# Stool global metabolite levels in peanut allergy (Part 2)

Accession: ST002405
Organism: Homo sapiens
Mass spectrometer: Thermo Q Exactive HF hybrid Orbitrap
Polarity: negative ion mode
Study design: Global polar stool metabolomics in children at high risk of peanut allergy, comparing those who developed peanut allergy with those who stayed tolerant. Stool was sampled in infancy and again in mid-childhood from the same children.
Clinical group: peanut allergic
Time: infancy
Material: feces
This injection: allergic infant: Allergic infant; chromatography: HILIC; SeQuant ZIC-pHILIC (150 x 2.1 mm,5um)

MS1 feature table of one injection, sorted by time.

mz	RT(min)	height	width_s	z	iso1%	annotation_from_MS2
91.0025	0.08	1.5e6	8	-	-
89.0084	0.08	4.1e5	7	-	-
130.0864	0.13	3.1e6	12	1	3
88.0394	0.13	2.9e6	9	-	-
116.0707	0.13	2.8e6	10	1	2
281.2486	0.13	1.9e6	9	1	12
112.0507	0.13	1.1e6	11	-	-
176.0712	0.13	9.8e5	4	-	-
161.0449	0.13	8.0e5	12	1	5
163.0606	0.13	7.3e5	7	1	5
101.0597	0.15	1.8e6	11	1	2
84.0080	0.15	1.7e6	9	1	1
87.0441	0.15	1.6e6	12	1	2
73.0284	0.15	1.5e6	13	1	1
102.0550	0.15	1.3e6	9	1	1
111.0190	0.15	1.2e6	13	1	2
114.0551	0.15	1.2e6	9	1	3
157.1227	0.15	6.8e5	17	1	6
143.1070	0.15	5.4e5	17	-	-
115.0755	0.15	5.2e5	13	1	5
255.2328	0.15	5.2e5	16	1	15
91.0210	0.23	2.4e6	170	1	2
233.1657	0.30	4.7e5	79	1	9
106.0400	0.72	5.3e5	32	1	2
144.9746	2.12	6.8e5	147	-	-
166.0536	2.14	5.5e5	143	-	-
94.9795	2.16	1.6e6	164	1	0
146.9651	2.16	6.4e5	141	-	-
188.9388	2.16	4.8e5	133	-	-
93.0335	2.27	4.2e5	156	-	-
100.9845	2.43	1.1e6	155	-	-
465.3048	2.70	2.4e6	13	1	20
280.1246	2.75	2.5e6	14	2	23
311.1687	2.78	2.2e6	13	-	-	C17H27O3S-
287.1141	2.78	1.9e6	14	2	23
325.1843	2.78	1.0e6	16	1	15	C18H29O3S-
288.1220	2.81	5.8e6	15	2	22
283.2643	2.81	2.3e6	15	1	16
305.2486	2.81	1.5e6	17	1	17
297.1529	2.81	1.2e6	15	1	14
289.1297	2.81	1.1e6	15	2	23
309.2800	2.81	5.4e5	17	1	27
317.1426	2.81	4.7e5	17	2	33
277.1460	2.84	5.4e5	17	1	13
281.2487	2.86	1.4e7	17	1	14
295.1115	2.86	2.5e6	14	2	23
327.2328	2.86	1.1e6	15	1	20
497.2941	2.86	1.0e6	15	1	22
308.1374	2.86	6.8e5	18	2	33
395.1895	2.86	6.4e5	15	1	29
316.1348	2.86	5.3e5	19	2	34
303.1090	2.86	4.7e5	26	-	-
303.2329	2.86	4.7e5	17	-	-
255.2329	2.88	8.1e6	16	1	12
279.2331	2.88	7.1e6	14	1	13
513.2892	2.88	4.8e6	14	1	22
297.2435	2.88	1.4e6	16	1	17
247.1354	2.88	9.5e5	16	2	29
397.2052	2.88	8.2e5	16	1	22
294.1036	2.88	5.8e5	15	2	33
367.1584	2.88	5.7e5	12	1	21
511.2735	2.88	4.6e5	23	1	32
285.2436	2.88	4.5e5	18	1	15
299.2592	2.91	1.2e7	16	1	15
241.2171	2.91	1.1e7	14	1	11
291.1245	2.91	7.9e6	16	2	26
296.1193	2.91	5.3e6	14	2	21
328.1620	2.91	4.9e6	16	2	30
515.3048	2.91	2.7e6	14	1	28
269.2123	2.91	1.7e6	14	1	14
253.2171	2.91	1.1e6	14	1	15
227.2012	2.91	9.6e5	14	1	12
423.1481	2.91	5.0e5	12	1	26
267.2330	2.91	4.6e5	14	1	18
336.1594	2.94	4.6e6	20	2	30
411.1847	2.94	4.3e6	12	1	16
240.1275	2.94	1.5e6	16	2	21
239.1197	2.94	1.1e6	14	2	29
226.1723	2.94	9.9e5	10	2	27
256.1225	2.94	6.9e5	14	2	31
257.1757	2.94	6.8e5	13	1	12
527.2684	2.94	5.8e5	18	1	30
249.1147	2.94	5.5e5	14	2	27
429.2967	2.94	4.2e5	16	1	21
349.1658	2.94	3.9e5	17	-	-
238.0773	2.98	1.7e7	15	2	20
271.2279	2.98	3.7e6	15	1	13
427.1793	2.98	2.4e6	15	1	21
226.0502	2.98	1.2e6	15	2	27
239.0751	2.98	1.0e6	15	2	21
199.1700	2.98	8.7e5	12	1	12
285.1434	2.98	6.5e5	16	2	34
239.0849	2.98	5.9e5	16	-	-
241.1805	2.98	4.6e5	13	-	-
226.1120	3.01	1.3e8	15	2	27
453.2317	3.01	9.2e6	15	1	17
529.2842	3.01	6.5e6	15	1	24
233.1196	3.01	5.3e6	15	2	18
227.1099	3.01	5.0e6	15	2	22
413.2000	3.01	2.7e6	15	1	16
383.1534	3.01	5.2e5	13	1	18
254.6226	3.01	4.3e5	16	-	-
274.1409	3.04	2.5e6	16	2	25
227.1193	3.04	1.6e6	16	2	33
254.1251	3.04	1.3e6	17	2	25
226.1743	3.04	1.0e6	16	2	27
224.0965	3.04	9.9e5	15	2	15
226.0522	3.04	7.4e5	14	2	46
319.1910	3.04	4.9e5	14	1	26
213.0859	3.07	6.1e6	14	2	18
225.1043	3.07	5.4e6	17	2	19
297.1269	3.07	2.1e6	20	2	27
232.1118	3.07	1.2e6	17	2	23
280.0774	3.07	1.0e6	17	2	28
171.1385	3.07	4.0e5	12	-	-
255.1330	3.11	6.9e6	15	2	21
531.2998	3.11	4.2e6	15	1	27
344.1567	3.11	1.8e6	28	2	36
385.1688	3.11	8.0e5	21	1	21
307.1187	3.11	7.2e5	13	-	-
256.1407	3.11	6.9e5	19	2	28
429.1951	3.14	2.3e6	19	1	21
157.1227	3.14	8.2e5	11	-	-
204.5963	3.14	4.4e5	15	-	-
241.1172	3.17	7.5e5	49	2	24
304.1167	3.17	6.2e5	24	2	38
270.1200	3.17	4.9e5	18	2	39
233.1017	3.19	3.7e7	14	2	27
245.0670	3.19	2.4e7	16	2	23
213.1040	3.19	1.0e7	15	2	19
243.1148	3.19	6.1e6	15	2	18
368.1897	3.19	1.9e6	16	1	15	C19H30NO4S-
467.2107	3.19	1.6e6	14	1	27
246.0652	3.19	1.5e6	13	2	16
262.1226	3.19	1.0e6	20	2	26
234.0999	3.19	1.0e6	13	2	25
487.2363	3.19	5.5e5	15	1	26
427.2157	3.19	5.3e5	15	1	29
545.2792	3.19	4.6e5	26	1	34
761.4162	3.19	4.4e5	20	1	33
677.3959	3.19	3.9e5	16	-	-
389.2700	3.23	2.8e7	16	1	20
431.2105	3.23	8.0e5	14	1	21
463.3062	3.23	6.9e5	28	1	27
717.3904	3.23	4.7e5	18	1	39
143.1070	3.23	4.2e5	18	-	-
228.0912	3.23	4.1e5	16	2	27
261.1149	3.23	4.0e5	20	2	36
263.1304	3.26	4.2e6	16	2	21
366.1743	3.26	3.2e6	14	1	14
228.0730	3.26	8.9e5	14	2	20
673.3648	3.26	5.1e5	16	1	38
232.0940	3.29	1.3e6	14	2	26
264.1383	3.29	7.1e5	28	2	33
282.1381	3.29	5.2e5	18	2	38
629.3377	3.29	4.7e5	16	1	31
212.0962	3.32	4.5e6	13	2	20
337.1673	3.32	1.4e6	18	2	36
187.0065	3.32	6.6e5	11	-	-
585.3121	3.32	4.2e5	14	1	31
246.0747	3.35	2.1e7	17	2	21
403.2491	3.35	1.5e7	13	1	17
443.1740	3.35	3.6e6	22	1	16
445.1898	3.35	3.0e6	19	1	17
224.0617	3.35	1.7e6	13	2	18
247.0726	3.35	1.2e6	17	2	23
449.3269	3.35	8.6e5	15	1	28
247.1624	3.35	5.9e5	28	2	34
547.2946	3.35	5.4e5	21	1	35
479.3012	3.35	4.2e5	23	-	-
253.0644	3.38	4.2e7	13	2	23
231.0515	3.38	5.9e6	13	2	17
391.2853	3.38	2.6e6	13	1	23
129.0914	3.38	5.5e5	9	-	-
247.0825	3.38	5.2e5	15	2	31
254.0624	3.41	2.5e6	13	2	22
305.1243	3.41	2.2e6	15	2	32
220.0937	3.41	9.5e5	17	2	24
227.5809	3.41	7.2e5	11	2	22
235.1080	3.44	6.0e6	12	2	20
199.0756	3.44	5.1e6	12	1	12
234.0435	3.44	1.4e6	12	2	28
255.1138	3.44	7.8e5	13	-	-
222.1094	3.44	6.6e5	14	-	-
232.1188	3.44	5.2e5	12	-	-
234.1095	3.47	1.9e8	12	2	27
199.0701	3.47	3.1e7	10	2	16
469.2264	3.47	7.9e6	12	1	21
221.1014	3.47	5.8e6	12	2	17
399.1484	3.47	5.2e6	12	1	18
107.0492	3.47	4.9e6	10	1	5
200.0678	3.47	1.1e6	10	2	16
243.1712	3.47	4.2e5	10	-	-
235.1169	3.51	6.3e7	12	2	28
214.0937	3.51	6.8e6	8	2	18
811.5348	3.51	3.1e6	8	1	49
471.2420	3.51	2.7e6	10	1	32
236.1150	3.51	1.9e6	10	2	24
68.9944	3.51	1.2e6	10	-	-
269.1757	3.51	9.7e5	17	2	44
